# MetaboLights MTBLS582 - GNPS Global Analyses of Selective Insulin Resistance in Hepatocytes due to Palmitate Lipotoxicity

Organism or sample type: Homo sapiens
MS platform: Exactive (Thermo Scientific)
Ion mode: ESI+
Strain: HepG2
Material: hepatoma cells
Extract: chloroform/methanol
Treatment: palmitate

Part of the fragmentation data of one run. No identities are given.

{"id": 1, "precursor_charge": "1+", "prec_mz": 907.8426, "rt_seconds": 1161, "data": [[308.2945,999],[325.3210,429],[307.3105,410],[589.5664,305]]}

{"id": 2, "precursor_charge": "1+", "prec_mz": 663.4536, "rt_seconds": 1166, "data": [[495.2657,999],[439.2030,548],[551.3282,414],[383.1406,215],[607.3917,103],[327.0775,59],[381.3841,37]]}

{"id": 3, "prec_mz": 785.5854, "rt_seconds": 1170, "data": [[184.0733,999],[236.0293,162],[86.0971,118],[146.9817,96],[185.0767,80],[134.9818,68],[124.9999,50],[602.5117,47]]}

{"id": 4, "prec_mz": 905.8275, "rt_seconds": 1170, "data": [[308.2946,999],[307.3107,396],[325.3206,369],[589.5682,239],[323.3048,87],[324.2890,76],[587.5516,60],[306.2780,35],[146.9821,32],[837.5113,31]]}

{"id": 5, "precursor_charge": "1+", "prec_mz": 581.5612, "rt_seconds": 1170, "data": [[282.2789,999],[308.2945,571],[325.3209,264],[307.3104,180],[299.3053,167],[281.2957,158],[343.3326,91],[563.5516,81],[326.3047,58],[310.3105,31]]}

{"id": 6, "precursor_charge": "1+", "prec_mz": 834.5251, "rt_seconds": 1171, "data": [[236.0294,999],[134.9818,422],[184.0734,402],[146.9817,164],[651.5290,146],[86.0972,100],[621.4860,99],[124.0371,49],[629.5559,46],[775.5287,41]]}

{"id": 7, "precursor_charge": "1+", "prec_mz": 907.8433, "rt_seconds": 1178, "data": [[308.2946,999],[325.3212,390],[307.3106,385],[589.5667,306]]}

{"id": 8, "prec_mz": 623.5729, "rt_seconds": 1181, "data": [[308.2946,999],[324.2899,642],[323.3057,366],[325.3210,294],[307.3112,268],[306.2793,165],[341.3153,163],[605.5583,150],[324.3256,117],[587.5487,72]]}

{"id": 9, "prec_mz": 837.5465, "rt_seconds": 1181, "data": [[184.0733,999],[236.0292,561],[134.9818,285],[86.0970,126],[185.0769,122],[237.0322,93],[125.0000,67],[624.5038,47],[146.9818,36],[124.0371,36]]}

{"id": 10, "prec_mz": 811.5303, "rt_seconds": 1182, "data": [[184.0733,999],[236.0293,168],[86.0971,104],[185.0770,101],[134.9818,96],[125.0000,55],[146.9816,35]]}

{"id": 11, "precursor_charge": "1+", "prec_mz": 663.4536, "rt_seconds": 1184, "data": [[495.2657,999],[439.2030,513],[551.3287,388],[383.1405,208],[381.3836,94],[607.3895,81],[327.0773,68],[100.1125,58]]}

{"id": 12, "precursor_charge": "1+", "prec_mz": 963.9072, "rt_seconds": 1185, "data": [[381.3838,999],[645.6290,776],[100.1126,324],[364.3572,257],[662.5402,96],[663.5422,93],[117.1390,45],[661.5344,31]]}

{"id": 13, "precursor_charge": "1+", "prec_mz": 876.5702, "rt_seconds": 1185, "data": [[146.9818,999],[625.5167,972],[808.5826,466],[749.5090,458],[603.5327,264],[86.0971,252]]}

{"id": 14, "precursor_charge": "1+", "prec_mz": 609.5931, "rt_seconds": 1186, "data": [[310.3102,999],[308.2946,988],[309.3262,305],[307.3105,281],[327.3368,281],[325.3211,280],[591.5817,103]]}

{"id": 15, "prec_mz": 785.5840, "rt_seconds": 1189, "data": [[184.0733,999],[146.9818,133],[86.0971,123],[236.0292,70],[602.5111,64],[185.0765,61],[125.0000,47],[134.9819,45]]}

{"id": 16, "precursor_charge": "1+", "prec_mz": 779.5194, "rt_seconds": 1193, "data": [[441.2378,999],[549.4880,160],[176.9921,149],[102.0554,48],[339.2896,46]]}

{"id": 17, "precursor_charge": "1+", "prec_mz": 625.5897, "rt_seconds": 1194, "data": [[308.2945,999],[325.3211,380],[307.3105,379],[589.5664,161],[265.2523,63],[247.2415,45]]}

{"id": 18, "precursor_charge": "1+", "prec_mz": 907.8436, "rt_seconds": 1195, "data": [[308.2945,999],[325.3210,420],[307.3106,418],[589.5662,308]]}

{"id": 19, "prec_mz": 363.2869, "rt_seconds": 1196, "data": [[90.9772,999],[363.2862,737],[158.9641,461],[89.0604,87],[321.2409,61]]}

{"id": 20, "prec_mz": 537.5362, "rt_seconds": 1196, "data": [[282.2789,999],[281.2946,214],[299.3055,178]]}

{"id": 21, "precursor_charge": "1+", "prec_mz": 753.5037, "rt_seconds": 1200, "data": [[441.2376,999],[415.2215,983],[176.9924,514],[570.5187,199],[577.5132,106],[313.2744,60],[694.5109,57],[146.9821,33],[664.2567,33]]}

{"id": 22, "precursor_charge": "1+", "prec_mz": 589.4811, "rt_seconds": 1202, "data": [[589.4780,999],[308.2952,441],[307.3114,132],[385.1764,49],[325.3206,45],[95.0860,35],[92.1116,32],[500.1462,30],[463.2306,27],[373.8525,26]]}

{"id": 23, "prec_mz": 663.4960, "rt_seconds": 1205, "data": [[495.2656,999],[439.2035,514],[551.3285,370],[383.1406,201],[381.3843,112],[607.3899,79],[100.1125,73],[327.0765,53],[645.6295,52],[364.3575,34]]}

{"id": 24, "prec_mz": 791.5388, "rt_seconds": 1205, "data": [[650.5193,999],[120.9664,537],[164.0083,461],[184.0735,360],[748.4946,136],[628.5377,135],[185.0766,111],[186.0783,88],[342.3077,54],[95.0860,50]]}

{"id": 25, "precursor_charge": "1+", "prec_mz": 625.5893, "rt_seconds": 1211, "data": [[308.2945,999],[325.3210,394],[307.3106,369],[589.5664,178],[265.2520,38],[247.2418,38]]}

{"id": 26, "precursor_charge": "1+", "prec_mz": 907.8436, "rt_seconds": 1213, "data": [[308.2946,999],[325.3211,420],[307.3107,374],[589.5663,290]]}

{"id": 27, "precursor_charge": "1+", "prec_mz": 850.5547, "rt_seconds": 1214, "data": [[146.9818,999],[599.4998,750],[723.4924,423],[782.5666,380],[577.5193,306],[86.0971,244],[184.0731,121],[467.2529,33]]}

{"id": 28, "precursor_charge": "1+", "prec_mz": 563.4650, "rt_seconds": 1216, "data": [[308.2955,999],[282.2796,905],[257.0433,259],[95.0860,258],[518.2452,257],[185.8615,249],[267.2734,234],[164.8142,215]]}

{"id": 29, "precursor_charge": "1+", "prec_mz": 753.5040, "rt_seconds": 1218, "data": [[415.2220,999],[176.9923,625],[441.2383,614],[570.5247,82],[599.4966,46],[441.1823,37],[339.2915,35],[95.0860,32],[577.5137,31]]}

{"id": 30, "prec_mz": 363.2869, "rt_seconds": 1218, "data": [[90.9773,999],[363.2869,641],[158.9641,435],[321.2394,49],[226.9513,40]]}

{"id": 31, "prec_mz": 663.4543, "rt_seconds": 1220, "data": [[495.2656,999],[439.2035,497],[551.3282,398],[383.1405,205],[381.3841,127],[351.2298,101],[100.1126,82],[313.2738,75],[327.0783,73],[607.3903,58]]}

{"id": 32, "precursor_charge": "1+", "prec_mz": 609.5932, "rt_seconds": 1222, "data": [[310.3101,999],[308.2945,991],[325.3210,304],[307.3105,288],[309.3262,275],[327.3365,271],[591.5818,100]]}

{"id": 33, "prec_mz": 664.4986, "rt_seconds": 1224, "data": [[664.4886,999],[496.2690,947],[552.3307,501],[495.2653,393],[440.2077,366],[439.2037,290],[100.1126,135],[608.3950,135],[383.1394,131],[384.1445,129]]}

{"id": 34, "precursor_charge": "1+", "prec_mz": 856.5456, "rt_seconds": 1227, "data": [[206.0192,999],[134.9818,647],[673.5161,201],[788.5171,187],[651.5291,51],[226.9520,38],[92.1051,36],[167.9794,33]]}

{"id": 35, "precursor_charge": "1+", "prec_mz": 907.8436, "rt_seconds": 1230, "data": [[308.2946,999],[325.3211,434],[307.3106,428],[589.5664,315]]}

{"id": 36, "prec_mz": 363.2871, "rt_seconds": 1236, "data": [[90.9772,999],[363.2868,619],[158.9640,451],[226.9513,44],[321.2396,36],[89.0603,34]]}

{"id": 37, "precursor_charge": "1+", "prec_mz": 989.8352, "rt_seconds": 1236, "data": [[989.8335,999],[689.5697,172],[661.5342,135],[844.4832,32],[92.1050,32],[453.2648,30],[351.2871,27],[862.8221,27],[325.0726,26],[904.0063,26]]}

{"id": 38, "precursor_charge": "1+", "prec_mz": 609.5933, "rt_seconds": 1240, "data": [[310.3102,999],[308.2946,991],[325.3210,297],[307.3106,296],[309.3261,287],[327.3368,287],[591.5808,103]]}

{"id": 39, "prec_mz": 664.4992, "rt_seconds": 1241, "data": [[664.4911,999],[496.2703,554],[440.2085,324],[552.3344,305],[495.2675,285],[439.2033,153],[381.3820,117],[551.3276,63],[100.1128,62],[314.2763,61]]}

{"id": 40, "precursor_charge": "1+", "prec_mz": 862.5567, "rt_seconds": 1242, "data": [[236.0294,999],[134.9819,430],[184.0740,140],[649.5150,69],[124.0370,32]]}

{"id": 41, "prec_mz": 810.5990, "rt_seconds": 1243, "data": [[184.0734,999],[146.9817,650],[627.5301,395],[86.0970,266],[206.0187,195],[605.5479,182],[134.9814,179],[751.5255,137],[93.0371,106],[81.0705,48]]}

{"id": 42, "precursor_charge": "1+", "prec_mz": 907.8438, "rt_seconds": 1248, "data": [[308.2946,999],[325.3211,429],[307.3106,412],[589.5665,280]]}

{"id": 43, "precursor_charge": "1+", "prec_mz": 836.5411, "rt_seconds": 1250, "data": [[236.0294,999],[134.9818,466],[184.0734,159],[146.9818,103],[623.4997,64],[124.0370,49],[653.5495,45],[86.0971,43]]}

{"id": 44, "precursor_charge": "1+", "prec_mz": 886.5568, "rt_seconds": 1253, "data": [[236.0293,999],[134.9818,489],[673.5164,139],[124.0371,60]]}

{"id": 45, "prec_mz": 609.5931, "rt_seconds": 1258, "data": [[310.3102,999],[308.2946,960],[307.3105,288],[325.3210,288],[309.3264,286],[327.3368,282],[591.5817,112]]}

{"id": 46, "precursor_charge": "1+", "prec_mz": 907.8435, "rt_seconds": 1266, "data": [[308.2947,999],[325.3213,410],[307.3108,395],[589.5668,304]]}

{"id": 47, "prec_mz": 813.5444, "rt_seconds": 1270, "data": [[184.0733,999],[236.0294,253],[134.9818,124],[86.0971,85],[185.0767,77],[125.0001,64],[237.0325,38]]}

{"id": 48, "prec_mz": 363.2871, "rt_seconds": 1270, "data": [[90.9773,999],[363.2869,607],[158.9640,491],[321.2394,41],[226.9516,36],[89.0603,35]]}

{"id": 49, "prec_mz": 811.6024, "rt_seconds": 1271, "data": [[184.0734,999],[146.9817,186],[86.0971,138],[628.5347,103],[125.0002,47],[606.5571,46]]}

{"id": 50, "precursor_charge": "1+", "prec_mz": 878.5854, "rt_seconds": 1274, "data": [[146.9818,999],[627.5312,694],[751.5250,547],[810.5950,435],[605.5541,256],[86.0972,220],[627.2626,47],[252.0023,47],[184.0733,46],[467.2585,42]]}

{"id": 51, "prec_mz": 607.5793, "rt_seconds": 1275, "data": [[308.2946,999],[325.3211,270],[307.3103,270],[310.3099,121],[324.2903,92],[247.2419,51],[589.5651,50],[265.2527,46],[323.3054,39]]}

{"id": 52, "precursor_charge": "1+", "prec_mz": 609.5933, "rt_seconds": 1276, "data": [[310.3101,999],[308.2946,940],[307.3105,282],[325.3210,277],[309.3263,259],[327.3368,255],[591.5822,97],[282.2785,45]]}

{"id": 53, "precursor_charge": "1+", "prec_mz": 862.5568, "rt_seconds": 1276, "data": [[236.0293,999],[134.9817,435],[649.5147,104],[124.0377,45],[184.0733,43]]}

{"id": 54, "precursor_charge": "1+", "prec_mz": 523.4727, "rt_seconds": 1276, "data": [[523.4708,999],[95.0860,867],[85.1019,677],[109.1014,483],[81.0706,427],[123.1170,338],[83.0861,333],[97.1016,226],[211.2053,208],[137.1325,150]]}

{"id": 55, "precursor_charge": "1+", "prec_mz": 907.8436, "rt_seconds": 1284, "data": [[308.2946,999],[307.3106,440],[325.3212,434],[589.5667,324]]}

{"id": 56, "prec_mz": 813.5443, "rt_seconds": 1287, "data": [[184.0733,999],[236.0292,537],[134.9818,267],[86.0971,94],[237.0325,83],[185.0765,48],[125.0001,48]]}

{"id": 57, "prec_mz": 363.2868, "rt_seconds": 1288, "data": [[90.9772,999],[363.2869,595],[158.9640,441],[89.0603,38],[226.9509,36]]}

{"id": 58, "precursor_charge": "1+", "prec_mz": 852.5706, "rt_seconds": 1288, "data": [[146.9818,999],[601.5146,699],[725.5082,610],[784.5810,347],[579.5338,307],[86.0970,203],[184.0736,53],[441.2375,36],[85.1019,32],[264.2227,32]]}

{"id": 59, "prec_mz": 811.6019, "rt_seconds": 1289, "data": [[184.0733,999],[146.9817,261],[86.0970,174],[628.5341,161],[606.5522,64],[125.0001,53],[752.5244,40]]}

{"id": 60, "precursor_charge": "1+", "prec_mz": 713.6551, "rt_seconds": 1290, "data": [[414.3726,999],[105.0702,536],[384.3255,515],[386.3429,209],[131.0853,122],[401.3526,109],[431.3980,65],[184.0733,55],[412.3574,54],[88.0762,50]]}
